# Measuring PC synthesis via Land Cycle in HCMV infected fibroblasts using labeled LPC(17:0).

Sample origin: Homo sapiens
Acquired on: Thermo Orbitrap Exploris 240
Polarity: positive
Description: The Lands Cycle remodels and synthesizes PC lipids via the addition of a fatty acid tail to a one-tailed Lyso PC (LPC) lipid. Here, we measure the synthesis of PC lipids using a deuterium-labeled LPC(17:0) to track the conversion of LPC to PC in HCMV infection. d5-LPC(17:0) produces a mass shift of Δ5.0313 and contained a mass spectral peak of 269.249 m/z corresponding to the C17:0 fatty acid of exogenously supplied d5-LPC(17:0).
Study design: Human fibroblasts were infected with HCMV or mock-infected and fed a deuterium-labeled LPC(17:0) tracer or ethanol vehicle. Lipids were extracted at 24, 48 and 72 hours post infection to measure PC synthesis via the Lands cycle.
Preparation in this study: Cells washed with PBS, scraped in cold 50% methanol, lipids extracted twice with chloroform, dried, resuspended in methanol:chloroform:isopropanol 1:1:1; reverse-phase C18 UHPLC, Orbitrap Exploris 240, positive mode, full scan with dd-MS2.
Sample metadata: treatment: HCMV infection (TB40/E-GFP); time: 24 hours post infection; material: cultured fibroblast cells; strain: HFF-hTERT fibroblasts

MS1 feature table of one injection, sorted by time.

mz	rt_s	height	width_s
540.4258	361	5.3e5	4
606.4494	361	4.1e5	8
700.5724	361	1.0e5	4
358.3682	361	6.0e4	5
503.1073	361	5.8e4	5
712.5368	362	1.3e5	4
1018.6281	362	9.2e4	4
393.3341	362	8.9e4	6
717.4920	363	4.2e5	4
736.5480	363	1.4e5	13
490.3162	363	1.1e5	16
386.2722	363	5.8e4	3
884.5431	363	3.0e5	6
853.7088	363	2.6e5	5
996.6465	363	2.3e5	4
409.3287	363	1.3e5	4
796.6302	363	1.3e5	4
650.4755	364	7.7e5	4
772.5486	364	2.5e5	21
323.2257	364	1.9e5	5
962.6774	364	1.9e5	6
792.5746	364	1.6e5	11
747.5368	364	1.4e5	21
407.3131	364	1.3e5	4
405.2998	364	1.3e5	11
836.5440	364	1.3e5	8
784.5489	364	1.2e5	4
738.5308	364	1.1e5	4
822.6248	364	1.0e5	5
630.4797	364	1.0e5	7
341.2362	364	9.8e4	4
366.3239	364	8.1e4	17
710.5332	364	7.3e4	4
782.5327	364	6.7e4	23
771.5360	364	5.9e4	12
748.5489	364	7.1e5	14
321.3152	364	7.1e5	4
675.6762	364	5.7e5	4
673.5281	364	4.7e5	6
720.5179	364	3.2e5	5
489.3130	364	3.1e5	15
760.5487	364	2.8e5	9
303.3045	364	2.7e5	4
383.2834	364	2.6e5	5
429.3727	364	2.3e5	4
329.2428	364	2.0e5	5
391.2133	364	2.0e5	5
632.4649	364	1.9e5	6
975.7456	364	1.8e5	3
967.6331	364	1.8e5	6
397.4151	364	1.7e5	4
607.4970	364	1.7e5	4
425.4465	364	1.5e5	6
743.4863	364	1.5e5	6
889.4988	364	1.5e5	7
796.5476	364	1.5e5	13
697.4666	364	1.5e5	4
678.5067	364	1.4e5	4
818.5902	364	1.3e5	20
282.2791	364	1.2e5	6
762.5288	364	8.9e4	6
376.2976	364	8.8e4	3
458.3054	364	8.6e4	4
590.4331	364	8.5e4	16
593.5977	364	8.0e4	3
471.2140	364	7.8e4	70
764.5752	364	7.6e4	22
465.3552	364	7.6e4	15
254.2842	364	7.5e4	13
552.4987	364	7.4e4	12
531.4620	364	7.3e4	7
576.4175	364	7.3e4	8
762.5980	364	6.7e4	13
254.2479	364	6.0e4	5
369.3362	364	5.9e4	4
765.4556	364	5.8e4	4
629.4791	364	5.7e4	3
911.7503	365	3.2e5	4
798.5634	365	3.0e5	10
841.4990	365	9.1e4	8
718.5368	365	9.0e4	9
911.4808	365	8.3e4	6
767.4825	365	8.1e4	4
758.5694	365	7.4e4	7
708.4898	365	7.2e4	3
467.2211	365	7.1e4	13
695.5093	365	7.0e4	6
680.5225	365	6.9e4	6
425.1740	365	6.9e4	12
373.2501	365	6.0e4	3
268.2634	365	6.0e4	6
789.5831	365	5.8e4	9
734.5330	366	2.9e5	6
459.2008	366	1.8e5	7
523.2998	366	1.4e5	4
1157.7392	366	1.3e5	8
527.1877	366	9.0e4	6
367.3360	366	8.4e4	6
878.7812	366	7.9e4	6
906.2599	366	7.2e4	6
585.4838	366	1.6e5	7
385.3467	366	1.5e5	5
526.4831	366	9.4e4	6
756.5168	366	8.4e4	7
485.3997	366	7.9e4	6
891.5132	366	6.9e4	12
580.4054	366	6.0e4	8
719.5698	367	5.7e5	5
425.3391	367	1.8e5	6
790.5952	367	1.3e5	9
658.4804	367	1.1e5	5
640.5513	367	1.0e5	6
447.3466	367	8.1e4	8
887.5620	367	7.5e4	7
600.5198	368	6.8e5	7
615.5387	368	2.3e5	9
541.4463	368	1.9e5	6
817.5481	368	1.5e5	4
752.5894	368	1.4e5	3
402.3733	368	6.3e4	3
425.3626	368	3.3e5	9
579.4020	368	2.4e5	6
931.7193	368	2.2e5	4
1022.6622	368	1.6e5	4
1189.7178	368	1.3e5	4
674.5051	368	1.1e5	7
631.4154	368	9.2e4	8
1265.7335	368	8.7e4	4
409.1621	368	7.8e4	26
784.5239	368	6.2e4	8
797.5506	368	5.9e4	16
1167.7355	369	1.7e5	4
969.7922	369	1.7e5	5
627.6036	369	1.5e5	6
786.5640	369	1.5e5	10
548.4650	369	1.3e5	10
886.5549	369	1.2e5	12
1243.7537	369	1.1e5	3
1044.6439	369	1.0e5	4
953.7052	369	8.6e4	5
705.4913	369	6.9e4	8
901.6416	369	6.4e4	3
661.5279	369	2.4e5	6
817.4982	369	1.5e5	13
791.4815	369	1.3e5	6
442.2281	369	1.1e5	45
288.9219	369	9.7e4	25
311.2581	369	8.5e4	6
508.4723	370	3.0e5	6
812.5427	370	2.5e5	6
691.5389	370	1.4e5	5
834.5934	370	9.6e4	4
839.4811	370	7.6e4	4
769.4988	371	2.7e5	7
371.1014	371	2.3e5	6
764.5447	371	2.3e5	6
355.0699	371	1.8e5	8
747.5143	371	1.6e5	4
874.5444	371	7.9e4	7
750.5646	371	7.9e5	9
887.6932	371	2.2e5	3
856.5748	371	7.1e4	4
1027.8356	371	6.6e4	4
934.6402	372	1.7e5	4
708.5618	372	1.2e5	4
1010.6622	372	9.1e4	5
273.0910	372	8.1e4	9
698.4729	372	8.1e4	11
567.4578	373	5.8e4	8
1244.7844	373	3.4e5	4
1293.7477	373	9.8e4	4
724.5485	373	9.5e4	7
1032.6440	373	6.4e4	4
670.3577	374	7.3e4	4
1275.7376	374	6.8e4	4
664.4913	374	5.8e5	6
566.4545	374	1.8e5	7
421.3218	374	6.6e4	5
850.5452	374	5.7e4	9
366.3731	375	5.9e5	9
721.6454	375	3.8e5	10
865.4968	375	3.5e5	6
801.5834	375	3.1e5	23
814.5581	375	1.6e5	16
721.5858	375	1.6e5	5
385.2739	375	1.6e5	4
524.4440	375	1.5e5	5
850.2513	375	1.3e5	4
679.5984	375	1.3e5	6
445.3054	375	1.2e5	8
226.2529	375	1.1e5	4
853.4815	375	9.4e4	5
507.4238	375	9.0e4	15
573.4912	375	8.1e4	20
688.4915	375	7.8e4	12
922.6532	375	7.6e4	5
737.5521	375	7.0e4	6
440.3494	375	6.5e4	6
862.5587	375	6.3e4	8
767.5180	375	5.7e4	4
532.4355	375	5.7e4	5
804.6114	376	5.9e5	11
821.5324	376	3.5e5	6
722.5331	376	2.7e5	11
831.4994	376	2.2e5	6
812.5569	376	1.4e5	3
933.4842	376	8.0e4	7
478.4105	376	7.9e4	8
682.4832	376	7.1e4	3
859.4818	376	6.0e4	6
441.2976	376	5.6e5	19
717.5542	376	4.7e5	6
826.5441	376	2.2e5	6
549.4877	376	2.1e5	5
268.2999	376	2.1e5	13
843.6665	376	1.4e5	4
809.5174	376	1.3e5	5
508.3688	376	9.4e4	13
739.5358	376	7.5e4	5
774.5368	376	6.2e4	9
1040.6727	377	5.5e5	4
420.3191	377	4.7e5	19
1062.6550	377	3.3e5	4
795.5149	377	3.0e5	8
680.5226	377	2.1e5	6
592.4703	377	1.4e5	9
687.5432	377	9.5e4	6
660.4937	377	9.0e4	13
337.2739	377	6.9e4	9
800.5800	378	5.9e5	25
803.5222	378	1.8e5	8
566.4182	378	1.5e5	4
357.3000	378	6.2e4	3
238.2530	378	6.0e4	3
1181.7510	378	5.7e5	4
790.5598	378	3.7e5	9
1203.7330	378	3.6e5	4
664.5347	378	9.9e4	4
778.5590	378	9.6e4	6
1225.7150	378	8.4e4	4
342.2720	378	6.8e4	13
506.4203	379	2.5e5	22
833.5026	379	6.1e4	8
593.4734	379	6.1e4	8
761.5317	379	5.7e4	5
399.3470	380	1.4e5	5
773.5288	380	1.4e5	10
783.5139	380	1.2e5	7
815.5623	380	9.7e4	11
636.4957	380	9.2e4	9
740.5461	380	8.3e4	4
522.4879	380	8.2e4	10
648.4966	380	7.0e4	8
827.4836	380	7.0e4	4
719.5071	380	3.2e5	4
421.3297	380	1.4e5	4
705.5538	380	1.4e5	6
745.5005	380	1.2e5	4
259.1691	380	1.2e5	3
759.4957	380	1.1e5	8
411.2378	380	9.8e4	3
824.6412	380	9.4e4	3
867.5087	380	8.4e4	12
850.6185	380	7.2e4	8
755.5224	380	7.2e4	6
575.5034	381	6.0e5	6
840.5721	381	3.2e5	15
608.4652	381	2.9e5	7
765.5122	381	2.5e5	5
879.4970	381	2.4e5	7
905.5152	381	2.2e5	4
799.6426	381	2.0e5	4
798.6452	381	1.8e5	4
845.5268	381	1.7e5	13
500.4675	381	1.1e5	5
782.5027	381	8.3e4	5
837.5398	381	7.9e4	5
1230.7746	381	7.3e4	3
947.4863	381	6.4e4	9
857.5150	381	6.9e5	6
835.5333	381	4.5e5	6
900.5600	381	4.1e5	5
1251.7534	381	1.0e5	5
623.5036	381	9.2e4	6
869.5289	381	9.2e4	9
504.4266	381	9.1e4	7
712.4892	381	8.5e4	11
714.5513	381	7.3e4	4
572.5246	381	5.9e4	9
859.5332	382	3.3e5	4
341.2686	382	3.2e5	13
903.4969	382	2.1e5	5
1104.6181	382	9.3e4	3
1131.6352	382	7.9e4	4
694.5227	382	7.6e4	3
960.6540	382	7.2e4	5
936.6535	382	7.1e4	6
881.5148	383	7.2e5	5
599.5034	383	3.6e5	6
1072.6575	383	3.1e5	4
1114.6474	383	1.7e5	4
582.2077	383	1.4e5	3
1071.6579	383	1.0e5	3
672.5408	383	9.0e4	3
897.4839	383	6.3e4	3
634.4807	383	4.1e5	6
1090.6678	383	3.5e5	4
507.3655	383	3.3e5	14
1041.7053	383	3.2e5	4
836.5368	383	2.2e5	6
864.5757	383	1.6e5	8
1006.6679	383	1.5e5	4
1125.7976	383	1.5e5	3
788.5799	383	1.3e5	14
761.5886	383	1.1e5	8
1062.6343	383	1.1e5	4
274.2740	383	9.9e4	14
1068.6868	383	8.9e4	3
1176.6166	383	8.0e4	3
1089.6698	383	7.6e4	4
503.3560	383	7.1e4	8
358.3681	383	7.0e4	15
455.3132	383	6.6e4	11
720.5525	383	6.6e4	9
424.2177	383	6.2e4	18
771.5140	384	5.6e5	4
766.5598	384	4.2e5	4
749.5287	384	3.0e5	4
395.3495	384	2.8e5	4
572.4886	384	2.7e5	6
313.2737	384	1.8e5	6
534.4516	384	1.7e5	16
373.3678	384	1.7e5	3
550.3523	384	1.5e5	3
724.4896	384	1.4e5	5
377.2152	384	1.4e5	61
822.5639	384	1.3e5	10
770.5320	384	1.2e5	13
1108.6307	384	1.2e5	4
731.5217	384	1.1e5	4
544.4571	384	1.1e5	11
419.2429	384	1.0e5	19
492.4268	384	9.9e4	13
1003.7767	384	9.0e4	3
807.5571	384	8.7e4	8
735.5730	384	8.3e4	5
546.3596	384	8.2e4	21
251.1642	384	8.0e4	18
425.1742	384	7.7e4	7
435.3218	384	7.5e4	5
610.4100	384	7.2e4	16
961.6569	384	7.0e4	3
1052.6765	384	6.8e4	3
488.3009	384	6.5e4	4
764.5218	384	6.4e4	6
662.5120	385	1.7e5	9
793.4971	385	1.6e5	4
497.3816	385	8.1e4	43
773.5532	385	7.3e4	4
816.5749	385	2.2e5	11
900.6015	385	1.4e5	5
649.5191	385	1.1e5	6
953.5131	385	1.1e5	4
636.4597	385	9.9e4	4
425.3391	385	8.0e4	3
785.4664	385	7.6e4	10
762.4592	385	6.7e4	5
420.2188	385	5.9e4	5
752.5223	386	6.6e5	8
926.5752	386	5.1e5	6
738.5644	386	3.0e5	6
931.5300	386	2.9e5	5
878.6196	386	2.4e5	4
768.4765	386	1.8e5	7
517.4463	386	1.1e5	9
563.5032	386	8.3e4	7
681.5156	386	3.2e5	6
708.5546	386	1.6e5	8
755.6150	386	1.3e5	3
535.4547	386	8.3e4	8
736.5025	386	7.3e4	6
786.5152	386	6.7e4	4
663.5152	386	6.6e4	4
433.3312	387	2.1e5	16
986.6691	387	2.0e5	5
791.5291	387	1.9e5	7
997.5005	387	1.6e5	5
613.1826	387	1.0e5	21
736.5486	387	1.0e5	10
991.4833	387	9.8e4	5
727.5550	387	7.7e4	7
835.2396	387	6.8e4	22
929.5127	388	6.9e5	5
923.4974	388	1.7e5	4
736.5834	388	1.1e5	8
421.3653	388	1.2e5	4
804.5752	388	6.1e4	4
734.4967	389	4.0e5	16
498.3997	389	9.1e4	27
413.3626	389	6.7e4	3
